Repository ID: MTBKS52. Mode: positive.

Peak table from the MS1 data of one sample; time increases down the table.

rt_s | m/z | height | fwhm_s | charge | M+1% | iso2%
489 | 112.016 | 8.8e1 | 6 | - | - | -
489 | 128.954 | 4.7e1 | 5 | - | - | -
489 | 155.978 | 5.1e0 | 4 | - | - | -
490 | 158.007 | 3.1e1 | 10 | - | - | -
490 | 145.953 | 1.4e1 | 5 | - | - | -
491 | 111.524 | 2.9e1 | 15 | - | - | -
491 | 125.974 | 8.1e0 | 4 | - | - | -
492 | 141.964 | 7.1e1 | 7 | - | - | -
492 | 145.926 | 9.4e0 | 5 | - | - | -
492 | 119.052 | 6.5e0 | 8 | - | - | -
492 | 110.021 | 5.1e1 | 8 | - | - | -
493 | 117.938 | 1.2e1 | 5 | - | - | -
494 | 114.965 | 1.0e1 | 3 | - | - | -
495 | 129.039 | 8.1e0 | 3 | - | - | -
496 | 100.509 | 2.4e1 | 6 | - | - | -
496 | 140.003 | 1.1e1 | 4 | - | - | -
497 | 131.982 | 1.1e1 | 3 | - | - | -
497 | 141.961 | 6.6e1 | 4 | - | - | -
497 | 154.991 | 2.9e1 | 9 | - | - | -
498 | 171.998 | 3.6e1 | 6 | - | - | -
498 | 391.289 | 5.1e0 | 6 | - | - | -
499 | 236.945 | 1.7e1 | 3 | - | - | -
499 | 110.016 | 4.0e1 | 4 | - | - | -
499 | 143.969 | 2.1e1 | 5 | - | - | -
499 | 114.967 | 8.1e0 | 5 | - | - | -
499 | 151.979 | 7.1e0 | 5 | - | - | -
500 | 100.512 | 2.9e1 | 2 | - | - | -
500 | 153.977 | 1.7e1 | 3 | - | - | -
500 | 178.998 | 4.1e0 | 6 | - | - | -
501 | 184.990 | 3.2e1 | 5 | - | - | -
501 | 117.949 | 1.5e1 | 5 | - | - | -
502 | 115.962 | 1.1e1 | 7 | - | - | -
502 | 158.152 | 7.6e0 | 6 | - | - | -
502 | 125.976 | 6.1e0 | 2 | - | - | -
503 | 153.981 | 1.8e1 | 4 | - | - | -
503 | 165.984 | 8.1e0 | 5 | - | - | -
504 | 100.511 | 2.8e1 | 14 | - | - | -
504 | 125.999 | 6.1e0 | 5 | - | - | -
504 | 102.517 | 5.1e0 | 4 | - | - | -
505 | 128.966 | 3.2e1 | 5 | - | - | -
505 | 111.525 | 2.4e1 | 4 | - | - | -
505 | 126.990 | 5.1e0 | 5 | - | - | -
505 | 139.023 | 1.3e1 | 4 | - | - | -
505 | 100.013 | 5.1e0 | 6 | - | - | -
505 | 114.014 | 5.1e0 | 5 | - | - | -
506 | 241.881 | 3.6e1 | 8 | - | - | -
507 | 169.977 | 2.5e1 | 9 | - | - | -
508 | 172.977 | 2.6e1 | 4 | - | - | -
508 | 142.972 | 1.3e1 | 4 | - | - | -
508 | 115.975 | 1.5e1 | 5 | - | - | -
509 | 149.961 | 2.1e1 | 5 | - | - | -
509 | 171.997 | 3.2e1 | 3 | - | - | -
509 | 241.871 | 2.0e1 | 3 | - | - | -
510 | 145.957 | 1.7e1 | 5 | - | - | -
510 | 231.987 | 4.1e0 | 4 | - | - | -
511 | 112.516 | 1.8e1 | 9 | - | - | -
511 | 155.004 | 1.6e1 | 3 | - | - | -
512 | 139.023 | 2.0e1 | 3 | - | - | -
512 | 115.965 | 1.1e1 | 3 | - | - | -
512 | 130.020 | 9.5e0 | 4 | - | - | -
513 | 171.992 | 2.7e1 | 5 | - | - | -
514 | 113.968 | 5.0e1 | 23 | - | - | -
514 | 165.976 | 1.1e1 | 3 | - | - | -
514 | 131.977 | 7.1e0 | 6 | - | - | -
514 | 176.989 | 5.1e0 | 5 | - | - | -
514 | 111.979 | 1.7e1 | 7 | - | - | -
515 | 152.982 | 4.1e0 | 6 | - | - | -
515 | 113.064 | 4.1e0 | 4 | - | - | -
515 | 119.052 | 7.1e0 | 5 | - | - | -
516 | 109.021 | 5.1e0 | 4 | - | - | -
517 | 119.058 | 9.0e0 | 8 | - | - | -
517 | 130.012 | 1.9e1 | 6 | - | - | -
518 | 143.040 | 7.1e0 | 4 | - | - | -
518 | 176.981 | 1.0e1 | 3 | - | - | -
518 | 266.112 | 4.1e0 | 4 | - | - | -
519 | 159.961 | 2.5e1 | 3 | - | - | -
519 | 157.999 | 2.5e1 | 4 | - | - | -
519 | 110.523 | 1.0e1 | 6 | - | - | -
519 | 100.014 | 8.1e0 | 4 | - | - | -
519 | 100.506 | 2.4e1 | 4 | - | - | -
519 | 127.975 | 4.1e0 | 2 | - | - | -
520 | 110.021 | 6.0e1 | 13 | - | - | -
520 | 145.930 | 1.4e1 | 5 | - | - | -
520 | 208.958 | 6.6e0 | 4 | - | - | -
521 | 113.021 | 2.1e1 | 7 | - | - | -
521 | 243.880 | 1.0e1 | 2 | - | - | -
522 | 149.018 | 3.0e0 | 5 | - | - | -
522 | 111.981 | 1.4e1 | 3 | - | - | -
523 | 141.962 | 6.3e1 | 3 | - | - | -
523 | 113.967 | 4.7e1 | 16 | - | - | -
523 | 110.526 | 1.1e1 | 9 | - | - | -
523 | 109.027 | 5.1e0 | 4 | - | - | -
523 | 101.065 | 1.3e1 | 4 | - | - | -
523 | 117.957 | 8.1e0 | 5 | - | - | -
523 | 137.977 | 5.9e0 | 5 | - | - | -
523 | 192.988 | 4.1e0 | 5 | - | - | -
523 | 174.973 | 3.0e0 | 4 | - | - | -
524 | 276.888 | 3.0e0 | 5 | - | - | -
525 | 141.964 | 6.7e1 | 6 | - | - | -
526 | 171.998 | 2.6e1 | 6 | - | - | -
